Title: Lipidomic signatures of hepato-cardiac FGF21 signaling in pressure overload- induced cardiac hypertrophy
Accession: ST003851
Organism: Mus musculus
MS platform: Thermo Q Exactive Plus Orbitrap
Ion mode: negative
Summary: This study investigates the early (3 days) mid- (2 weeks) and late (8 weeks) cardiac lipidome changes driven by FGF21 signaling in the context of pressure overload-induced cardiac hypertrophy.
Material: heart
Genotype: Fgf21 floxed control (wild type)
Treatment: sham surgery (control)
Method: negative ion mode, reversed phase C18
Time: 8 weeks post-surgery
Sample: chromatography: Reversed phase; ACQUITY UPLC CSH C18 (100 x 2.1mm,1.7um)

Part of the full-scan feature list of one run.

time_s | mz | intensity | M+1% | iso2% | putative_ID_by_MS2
419 | 190.887 | 6.5e5 | - | - |
419 | 156.894 | 4.8e5 | - | - |
420 | 764.525 | 1.7e7 | 47 | 11 |
420 | 776.524 | 1.0e6 | 45 | - | PE 39:6, C44H76NO8P [M-H]-
423 | 878.593 | 1.1e6 | 51 | 18 | PC 40:6, C48H84NO8P [M+HCOO]-
424 | 156.894 | 4.4e5 | - | - |
425 | 887.566 | 2.6e6 | 51 | 15 | PI 38:3, C47H85O13P [M-H]-
425 | 862.597 | 1.4e6 | 53 | 18 |
425 | 852.577 | 5.3e6 | 51 | 14 | PC 38:5, C46H82NO8P [M+HCOO]-
428 | 790.540 | 1.7e6 | 47 | - | PE 40:6, C45H78NO8P [M-H]-
428 | 714.509 | 7.0e6 | 42 | 10 |
429 | 810.566 | 3.7e6 | 48 | 17 | C44H80NO7P [M+HCOO]-
429 | 1462.028 | 4.2e5 | 79 | - |
430 | 746.514 | 1.6e8 | 48 | 12 |
431 | 846.439 | 1.2e7 | 60 | 18 |
431 | 1494.033 | 3.3e6 | 89 | 44 |
431 | 922.394 | 2.1e6 | 78 | - |
432 | 924.394 | 2.8e6 | 42 | 43 |
432 | 921.395 | 1.8e6 | - | - |
432 | 918.395 | 1.4e6 | 50 | 59 |
432 | 862.434 | 7.8e5 | 58 | 23 |
432 | 844.444 | 6.4e5 | 51 | - |
432 | 790.561 | 5.0e5 | 49 | - |
433 | 895.443 | 7.5e5 | 44 | 16 |
434 | 745.611 | 7.5e5 | - | - |
434 | 200.858 | 7.3e5 | - | - |
437 | 899.566 | 5.1e5 | 49 | 19 | PI 39:4, C48H85O13P [M-H]-
438 | 776.524 | 1.2e7 | 50 | 12 | PE 39:6, C44H76NO8P [M-H]-
438 | 876.449 | 5.5e5 | 57 | 21 |
439 | 840.577 | 1.4e6 | 52 | 19 |
439 | 824.545 | 1.4e6 | 45 | - |
439 | 740.525 | 4.8e6 | 45 | 11 |
441 | 948.410 | 7.3e5 | - | - |
441 | 180.858 | 5.8e5 | - | - |
442 | 772.530 | 6.5e7 | 50 | 13 |
442 | 872.455 | 4.1e6 | 55 | 18 |
442 | 950.410 | 9.4e5 | 50 | 49 |
442 | 949.411 | 7.1e5 | - | - |
442 | 947.410 | 6.0e5 | - | - |
442 | 944.411 | 4.8e5 | 56 | 73 |
442 | 177.859 | 4.1e5 | - | - |
445 | 921.459 | 6.7e5 | 48 | 20 |
445 | 802.540 | 5.2e5 | 59 | 15 | C46H77NO8P-
445 | 158.081 | 4.3e5 | - | - |
446 | 158.974 | 1.7e6 | - | - |
446 | 866.593 | 4.3e5 | 52 | 19 | PC 39:5, C47H84NO8P [M+HCOO]-
447 | 246.824 | 7.0e5 | - | - |
447 | 243.824 | 4.8e5 | - | - |
447 | 161.884 | 4.1e5 | - | - |
448 | 812.546 | 4.3e5 | 58 | - |
449 | 325.185 | 1.1e6 | - | - |
449 | 859.588 | 5.2e5 | - | - |
449 | 244.823 | 4.5e5 | - | - |
450 | 339.200 | 5.6e5 | - | - |
450 | 242.906 | 4.7e5 | - | - |
450 | 187.888 | 4.0e5 | - | - |
451 | 200.858 | 1.2e6 | - | - |
452 | 748.530 | 4.4e6 | 46 | 11 |
452 | 812.582 | 1.1e6 | 54 | 14 | C44H82NO7P [M+HCOO]-
453 | 766.530 | 4.3e5 | - | - |
454 | 786.566 | 1.8e6 | 46 | 13 | C43H81NO9P-
455 | 243.899 | 4.5e5 | - | - |
457 | 764.525 | 4.5e6 | 46 | - | PE 38:5, C43H76NO8P [M-H]-
457 | 838.598 | 2.4e6 | 47 | 13 |
457 | 816.577 | 1.8e6 | 47 | 11 | C44H83NO10P-
457 | 848.582 | 6.7e5 | 59 | 16 |
460 | 190.887 | 5.8e5 | - | - |
460 | 775.549 | 4.2e5 | - | - |
463 | 832.551 | 2.1e6 | 50 | 12 |
463 | 854.593 | 9.9e5 | 64 | 20 | C46H84NO8P [M+HCOO]-
463 | 159.893 | 8.6e5 | - | - |
463 | 156.894 | 7.9e5 | - | - |
463 | 774.546 | 7.8e5 | - | - |
463 | 204.940 | 6.6e5 | - | - |
463 | 164.894 | 5.2e5 | - | - |
463 | 161.884 | 5.1e5 | - | - |
463 | 201.940 | 4.7e5 | - | - |
463 | 798.545 | 4.7e5 | 78 | 40 |
463 | 202.939 | 4.7e5 | - | - |
463 | 158.892 | 4.4e5 | - | - |
464 | 162.892 | 1.4e6 | - | - |
464 | 190.887 | 9.3e5 | - | - |
464 | 161.893 | 5.5e5 | - | - |
464 | 222.878 | 4.6e5 | - | - |
464 | 159.884 | 4.3e5 | - | - |
465 | 188.887 | 5.8e5 | - | - |
466 | 184.889 | 5.3e5 | - | - |
466 | 895.582 | 4.5e5 | 57 | - |
466 | 187.888 | 6.4e5 | - | - |
467 | 878.592 | 1.9e8 | 56 | 16 |
467 | 722.514 | 2.4e7 | 43 | 11 |
467 | 818.571 | 2.0e6 | 42 | 13 | C47H82NO8P [M-H]-
467 | 160.891 | 8.9e5 | - | - |
467 | 868.564 | 7.0e5 | 39 | 31 |
467 | 788.581 | 6.5e5 | 35 | 14 |
467 | 198.941 | 4.9e5 | - | - |
467 | 158.885 | 4.2e5 | - | - |
468 | 775.597 | 4.7e6 | 45 | 14 | SM 36:1;O2, C41H83N2O6P [M+HCOO]-
468 | 189.888 | 4.1e5 | - | - |
472 | 748.529 | 1.6e7 | 47 | 12 | C43H76NO7P [M-H]-
472 | 790.540 | 3.0e6 | 51 | 12 | PE 40:6, C45H78NO8P [M-H]-
472 | 752.524 | 1.4e6 | 48 | 13 | PE 37:4, C42H76NO8P [M-H]-
472 | 904.608 | 1.2e6 | 58 | 18 |
475 | 760.529 | 1.2e6 | 51 | 13 |
476 | 778.561 | 2.6e7 | 45 | 11 |
476 | 834.765 | 4.9e5 | 73 | 34 |
479 | 190.887 | 6.3e5 | - | - |
482 | 156.894 | 5.5e5 | - | - |
485 | 204.940 | 5.7e5 | - | - |
486 | 774.545 | 2.1e6 | 51 | - | C45H78NO7P [M-H]-
489 | 156.894 | 6.0e5 | - | - |
490 | 187.888 | 4.7e5 | - | - |
490 | 698.514 | 4.4e6 | 42 | 10 |
491 | 804.577 | 5.4e7 | 49 | 13 |
491 | 801.614 | 4.5e6 | 48 | 12 |
491 | 159.893 | 6.5e5 | - | - |
492 | 744.556 | 5.6e5 | 37 | 12 |
493 | 158.974 | 1.5e6 | - | - |
493 | 190.887 | 6.8e5 | - | - |
493 | 156.894 | 5.8e5 | - | - |
495 | 762.536 | 4.6e5 | 25 | - |
495 | 750.545 | 8.5e5 | 50 | 12 |
497 | 760.529 | 3.8e6 | 52 | - |
498 | 582.511 | 1.6e6 | 42 | 7 |
502 | 724.529 | 7.5e5 | - | - | C41H76NO7P [M-H]-
505 | 963.424 | 4.5e5 | - | - |
506 | 854.592 | 4.1e7 | 53 | 15 | PC 38:4, C46H84NO8P [M+HCOO]-
507 | 966.421 | 1.4e6 | 86 | - |
507 | 965.421 | 1.3e6 | - | - |
507 | 962.421 | 9.2e5 | - | - |
508 | 890.465 | 8.7e6 | 54 | 20 |
508 | 968.420 | 1.8e6 | 47 | 46 |
508 | 906.460 | 6.0e5 | 75 | - |
508 | 888.471 | 5.4e5 | 46 | - |
508 | 790.540 | 2.6e8 | 50 | 14 | C45H78NO8P [M-H]-
508 | 964.419 | 6.3e5 | - | - |
514 | 816.556 | 3.9e6 | 54 | 13 |
514 | 788.546 | 4.8e5 | 63 | - |
514 | 880.608 | 9.4e6 | 54 | 16 |
518 | 939.470 | 4.2e5 | - | - |
521 | 748.530 | 1.7e6 | 51 | - | C43H75NO7P-
521 | 892.609 | 4.2e5 | 56 | 23 | PC 41:6, C49H86NO8P [M+HCOO]-
522 | 775.550 | 1.1e6 | 46 | 11 | PG 36:1, C42H81O10P [M-H]-
522 | 608.527 | 7.1e5 | 40 | 9 |
526 | 862.598 | 2.5e6 | 51 | 17 |
527 | 204.940 | 5.4e5 | - | - |
529 | 156.894 | 5.3e5 | - | - |
530 | 190.887 | 6.2e5 | - | - |
531 | 830.593 | 3.6e7 | 50 | 13 | PC 36:2, C44H84NO8P [M+HCOO]-
531 | 716.525 | 2.8e6 | 40 | 9 | PE 34:1, C39H76NO8P [M-H]-
531 | 856.609 | 1.0e6 | 53 | - |
531 | 162.892 | 9.2e5 | - | - |
531 | 160.891 | 6.5e5 | - | - |
531 | 159.893 | 5.6e5 | - | - |
534 | 156.894 | 5.4e5 | - | - |
541 | 892.609 | 2.9e6 | 59 | 20 | PC 41:6, C49H86NO8P [M+HCOO]-
541 | 915.470 | 5.8e5 | - | - |
543 | 200.858 | 5.9e5 | - | - |
544 | 938.422 | 4.6e5 | - | - |
545 | 789.613 | 1.1e6 | 55 | 12 | SM 37:1;O2, C42H85N2O6P [M+HCOO]-
545 | 941.421 | 5.4e5 | - | - |
546 | 766.540 | 7.4e7 | 48 | 12 |
546 | 866.465 | 3.3e6 | 57 | 19 |
546 | 942.421 | 7.6e5 | 78 | 109 |
546 | 200.858 | 6.1e5 | - | - |
550 | 180.858 | 5.7e5 | - | - |
552 | 792.556 | 8.9e6 | 48 | 12 |
552 | 158.081 | 4.2e5 | - | - |
556 | 243.824 | 5.0e5 | - | - |
556 | 864.614 | 9.9e5 | - | - |
556 | 246.824 | 7.4e5 | - | - |
556 | 242.906 | 6.3e5 | - | - |
556 | 240.825 | 4.3e5 | - | - |
556 | 199.850 | 4.2e5 | - | - |
559 | 804.556 | 9.5e5 | 45 | 12 |
559 | 244.897 | 4.6e5 | - | - |
560 | 243.899 | 8.8e5 | - | - |
560 | 865.617 | 5.1e5 | 34 | - |
561 | 156.894 | 4.9e5 | - | - |
562 | 906.625 | 1.1e6 | 50 | 18 | PC 42:6, C50H88NO8P [M+HCOO]-
563 | 788.582 | 2.2e6 | 45 | 12 |
567 | 880.608 | 4.3e6 | 55 | 15 |
570 | 742.540 | 1.3e7 | 47 | 11 |
570 | 818.592 | 6.5e5 | - | - |
570 | 815.629 | 5.0e5 | 46 | 15 | SM 39:2;O2, C44H87N2O6P [M+HCOO]-
570 | 842.465 | 7.5e5 | 48 | 14 |
570 | 764.582 | 4.9e5 | 48 | 18 | C41H83NO9P-
571 | 856.608 | 2.3e6 | 55 | 14 | PC 38:3, C46H86NO8P [M+HCOO]-
571 | 768.557 | 4.4e5 | - | - |
572 | 750.545 | 1.3e6 | - | - |
572 | 954.428 | 6.5e5 | 44 | 17 |
572 | 180.858 | 4.5e5 | - | - |
574 | 874.470 | 6.5e6 | 61 | 19 |
575 | 774.545 | 1.0e8 | 50 | 14 |
575 | 952.426 | 1.4e6 | 49 | - |
575 | 950.426 | 1.2e6 | 75 | - |
575 | 949.426 | 1.0e6 | - | - |
575 | 751.548 | 5.6e5 | - | - |
575 | 890.465 | 4.5e5 | - | - |
575 | 924.476 | 4.1e5 | 34 | - |
576 | 745.611 | 8.3e5 | 48 | 16 |
576 | 946.426 | 7.6e5 | 54 | 67 |
576 | 780.555 | 4.8e5 | - | - |
576 | 613.516 | 1.0e6 | 40 | - |
578 | 596.526 | 1.1e7 | 36 | 8 |
578 | 710.504 | 4.8e5 | 59 | 15 |
579 | 800.561 | 1.7e6 | 50 | 13 | C47H80NO7P [M-H]-
579 | 923.474 | 5.7e5 | - | - |
580 | 158.974 | 2.0e6 | - | - |
582 | 804.556 | 6.4e6 | 55 | 13 |
582 | 240.825 | 4.5e5 | - | - |
587 | 325.185 | 1.2e6 | - | - |
587 | 868.609 | 1.2e6 | 51 | 16 |
587 | 156.894 | 5.8e5 | - | - |
589 | 790.598 | 6.4e5 | - | - |
598 | 200.858 | 1.8e6 | - | - |
598 | 243.899 | 1.8e6 | - | - |
598 | 244.897 | 1.5e6 | - | - |
598 | 242.906 | 8.5e5 | 4 | - |
598 | 190.887 | 7.0e5 | - | - |
598 | 240.825 | 6.3e5 | - | - |
598 | 198.904 | 5.5e5 | - | - |
599 | 245.895 | 6.9e5 | - | - |
599 | 199.850 | 6.4e5 | - | - |
599 | 201.858 | 4.6e5 | - | - |
602 | 776.561 | 3.4e6 | 46 | 12 | C45H80NO7P [M-H]-
603 | 336.856 | 6.0e5 | - | - |
603 | 242.823 | 4.1e5 | - | - |
604 | 243.824 | 7.2e5 | 9 | 57 |
606 | 246.824 | 1.2e6 | - | - |
606 | 244.823 | 7.7e5 | - | - |
609 | 792.556 | 1.2e7 | 50 | 13 | PE 40:5, C45H80NO8P [M-H]-
611 | 700.530 | 2.3e6 | 42 | 10 | C39H76NO7P [M-H]-
612 | 768.556 | 2.1e6 | 45 | 12 | C43H80NO8P [M-H]-
615 | 844.609 | 7.2e5 | - | - | PC 37:2, C45H86NO8P [M+HCOO]-
620 | 750.546 | 1.2e7 | 48 | 11 | C43H78NO7P [M-H]-
621 | 882.624 | 1.4e6 | - | - |
623 | 883.628 | 7.3e5 | - | - |
623 | 204.940 | 5.4e5 | - | - |
625 | 906.624 | 1.4e6 | 56 | 14 | PC 42:6, C50H88NO8P [M+HCOO]-
626 | 803.630 | 1.8e7 | 47 | - | SM 38:1;O2, C43H87N2O6P [M+HCOO]-
626 | 829.645 | 5.9e5 | 50 | - | SM 40:2;O2, C45H89N2O6P [M+HCOO]-
626 | 745.611 | 4.4e5 | 56 | - |
626 | 806.638 | 4.2e5 | 15 | - |
627 | 776.561 | 6.8e6 | 49 | - | C45H80NO7P [M-H]-
627 | 780.556 | 1.5e6 | 52 | 15 |
629 | 805.636 | 2.2e6 | - | - |
630 | 859.588 | 8.0e5 | 57 | - |
631 | 204.940 | 5.2e5 | - | - |
639 | 806.593 | 4.7e6 | 47 | 12 |
639 | 200.858 | 1.1e6 | - | - |
639 | 242.906 | 5.6e5 | - | - |
640 | 244.897 | 5.2e5 | - | - |
642 | 243.899 | 1.1e6 | - | - |
642 | 246.824 | 5.2e5 | - | - |
642 | 245.895 | 4.4e5 | - | - |
650 | 856.664 | 1.0e6 | 29 | - |
651 | 726.545 | 4.8e6 | 43 | 10 | C41H78NO7P [M-H]-
652 | 855.661 | 1.9e6 | - | - | SM 42:3;O2, C47H91N2O6P [M+HCOO]-
653 | 752.561 | 4.3e5 | 55 | 16 |
654 | 204.940 | 5.1e5 | - | - |
656 | 832.609 | 1.6e7 | 50 | - |
656 | 829.646 | 3.0e6 | - | - | SM 40:2;O2, C45H89N2O6P [M+HCOO]-
658 | 834.615 | 2.2e6 | 19 | 4 |
658 | 830.649 | 1.6e6 | - | - |
661 | 788.561 | 8.2e5 | 48 | 14 | C46H80NO7P [M-H]-
661 | 778.577 | 6.1e5 | - | - |
665 | 794.572 | 1.3e6 | 50 | 15 |
668 | 610.542 | 1.4e6 | 34 | 7 |
670 | 818.572 | 1.8e6 | 48 | 14 | C47H82NO8P [M-H]-
681 | 728.561 | 4.6e5 | 49 | - |
684 | 718.540 | 1.4e6 | 45 | 11 | C39H78NO8P [M-H]-
686 | 858.624 | 1.3e6 | 50 | 14 | PC 38:2, C46H88NO8P [M+HCOO]-
691 | 776.561 | 9.6e5 | 49 | 14 |
695 | 817.645 | 6.2e5 | 48 | 13 | SM 39:1;O2, C44H89N2O6P [M+HCOO]-
700 | 636.558 | 1.3e6 | 44 | 9 |
701 | 204.940 | 5.0e5 | - | - |
704 | 744.556 | 4.5e6 | 46 | 11 |
707 | 190.887 | 6.9e5 | - | - |
707 | 199.850 | 6.8e5 | - | - |
708 | 161.884 | 4.4e5 | - | - |
714 | 242.906 | 9.3e5 | - | - |
717 | 184.889 | 4.3e5 | - | - |
719 | 164.894 | 4.1e5 | - | - |
720 | 187.888 | 4.5e5 | - | - |
721 | 188.887 | 4.8e5 | - | - |
722 | 794.572 | 6.8e5 | 50 | 14 | PE 40:4, C45H82NO8P [M-H]-
724 | 817.645 | 3.6e6 | 47 | 13 | SM 39:1;O2, C44H89N2O6P [M+HCOO]-
730 | 770.572 | 4.2e5 | 46 | 12 |
741 | 199.850 | 6.9e5 | - | - |
741 | 160.891 | 6.5e5 | - | - |
747 | 199.850 | 6.9e5 | - | - |
751 | 188.887 | 4.3e5 | - | - |
752 | 199.850 | 6.9e5 | - | - |
754 | 248.826 | 4.3e5 | - | - |
754 | 242.823 | 4.3e5 | - | - |
755 | 778.577 | 9.3e5 | 50 | 14 | C45H82NO7P [M-H]-
755 | 828.593 | 5.5e5 | 55 | 15 |
758 | 804.583 | 1.2e6 | 20 | 4 |
759 | 201.858 | 4.6e5 | - | - |
760 | 802.577 | 8.7e6 | 52 | - | C47H82NO7P [M-H]-
760 | 200.858 | 2.0e6 | - | - |
760 | 246.824 | 1.1e6 | - | - |
760 | 843.661 | 7.9e5 | 47 | 14 | SM 41:2;O2, C46H91N2O6P [M+HCOO]-
760 | 243.824 | 7.5e5 | - | - |
760 | 240.825 | 6.5e5 | 8 | - |
760 | 336.856 | 6.1e5 | - | - |
761 | 245.824 | 4.4e5 | - | - |
766 | 159.893 | 6.3e5 | - | - |
770 | 244.823 | 8.1e5 | - | - |
770 | 199.850 | 7.2e5 | - | - |
772 | 162.892 | 9.8e5 | - | - |
772 | 156.894 | 5.8e5 | - | - |
772 | 188.887 | 4.5e5 | - | - |
773 | 187.888 | 4.2e5 | - | - |
778 | 199.850 | 5.3e5 | - | - |
782 | 244.897 | 4.5e6 | 4 | 4 |
782 | 198.903 | 1.8e6 | - | - |
782 | 217.878 | 5.9e5 | - | - |
782 | 247.892 | 4.8e5 | - | - |
782 | 243.899 | 9.8e6 | - | - |
782 | 245.895 | 3.7e6 | - | - |
782 | 325.185 | 2.1e6 | - | - |
782 | 702.545 | 7.1e5 | 49 | 11 | C39H78NO7P [M-H]-
783 | 199.850 | 4.4e5 | - | - |
784 | 780.592 | 5.6e5 | 54 | - |
787 | 728.561 | 3.2e6 | 44 | 10 |
787 | 650.574 | 1.1e6 | 40 | - |
789 | 778.576 | 6.1e6 | 48 | 12 | C45H82NO7P [M-H]-
790 | 857.676 | 3.5e7 | 53 | 15 | SM 42:2;O2, C47H93N2O6P [M+HCOO]-
790 | 874.666 | 9.6e5 | 53 | 16 |
790 | 609.558 | 6.4e5 | 35 | 9 |
790 | 797.656 | 4.5e5 | - | - |
792 | 762.601 | 1.9e6 | 55 | 14 |
792 | 859.588 | 1.8e6 | 49 | 16 |
792 | 804.592 | 1.7e6 | 54 | - |
792 | 745.611 | 1.6e6 | 45 | 23 |
792 | 729.616 | 1.1e6 | 49 | 16 |
792 | 771.641 | 9.9e5 | 33 | - |
792 | 843.593 | 7.7e5 | 54 | 22 |
792 | 742.632 | 7.1e5 | 43 | - |
792 | 725.642 | 6.9e5 | 46 | - |
792 | 1027.867 | 5.9e5 | 54 | 27 |
792 | 581.527 | 5.3e5 | 37 | - |
792 | 1141.844 | 5.2e5 | 68 | 25 |
792 | 1044.857 | 4.1e5 | 83 | 28 |
793 | 831.661 | 6.5e7 | 52 | 14 |
793 | 848.650 | 1.8e6 | 52 | 16 |
793 | 945.638 | 6.2e5 | 64 | 23 |
793 | 821.632 | 4.4e5 | 64 | 54 |
794 | 771.629 | 4.7e5 | - | - |
794 | 834.624 | 1.2e6 | 46 | 15 |
794 | 158.081 | 7.8e5 | - | - |
795 | 730.577 | 5.6e5 | 50 | - |
797 | 860.640 | 3.3e6 | 49 | 14 |
798 | 754.576 | 3.9e6 | 42 | 11 | C43H81NO7P-
798 | 780.592 | 1.4e6 | 48 | 13 | C45H83NO7P-
798 | 200.858 | 6.8e5 | - | - |
798 | 806.608 | 4.5e5 | 41 | - |
802 | 638.574 | 1.6e7 | 42 | 9 |
802 | 655.564 | 4.2e6 | 38 | 7 |
802 | 752.551 | 7.6e5 | - | - |
802 | 628.545 | 6.9e5 | - | - |
803 | 746.572 | 1.0e6 | 46 | - |
804 | 200.858 | 7.5e5 | - | - |
804 | 756.592 | 7.4e5 | 49 | - |
804 | 198.903 | 6.5e5 | - | - |
804 | 204.940 | 5.8e5 | - | - |
805 | 772.587 | 2.3e6 | 45 | 11 | PE 38:1, C43H84NO8P [M-H]-
805 | 854.674 | 6.1e5 | 49 | - |
806 | 828.658 | 1.9e6 | 50 | - |
807 | 690.605 | 3.6e6 | 47 | 10 |
807 | 707.595 | 1.0e6 | 46 | - |
807 | 859.693 | 9.7e5 | 46 | 15 |
808 | 664.590 | 9.0e6 | 42 | 9 |
808 | 681.579 | 2.5e6 | 45 | - |
808 | 833.677 | 7.8e5 | 52 | 16 |
808 | 778.566 | 5.6e5 | 54 | - |
809 | 244.897 | 1.7e6 | - | - |
810 | 822.603 | 4.7e5 | 46 | - |
811 | 871.692 | 4.2e5 | 56 | - | SM 43:2;O2, C48H95N2O6P [M+HCOO]-
813 | 845.676 | 1.4e7 | 56 | 15 |
813 | 862.666 | 9.4e5 | 54 | 14 |
816 | 806.608 | 4.1e5 | 55 | - |
817 | 830.608 | 6.1e5 | 55 | - |
821 | 243.899 | 8.8e6 | - | - |
821 | 245.895 | 3.4e6 | - | - |
821 | 678.605 | 4.5e5 | - | - |
821 | 244.897 | 2.6e6 | 6 | - |
821 | 652.589 | 2.4e6 | 42 | 10 |
821 | 669.580 | 7.9e5 | 42 | - |
821 | 217.878 | 4.8e5 | - | - |
821 | 247.892 | 4.5e5 | - | - |
822 | 198.903 | 9.8e5 | - | - |
822 | 730.577 | 5.9e5 | 47 | - |
823 | 200.858 | 7.6e5 | - | - |
823 | 756.592 | 5.4e5 | 49 | 13 |
824 | 842.674 | 5.8e5 | 55 | - |
826 | 204.940 | 6.3e5 | - | - |
827 | 678.605 | 2.8e6 | 42 | 11 |
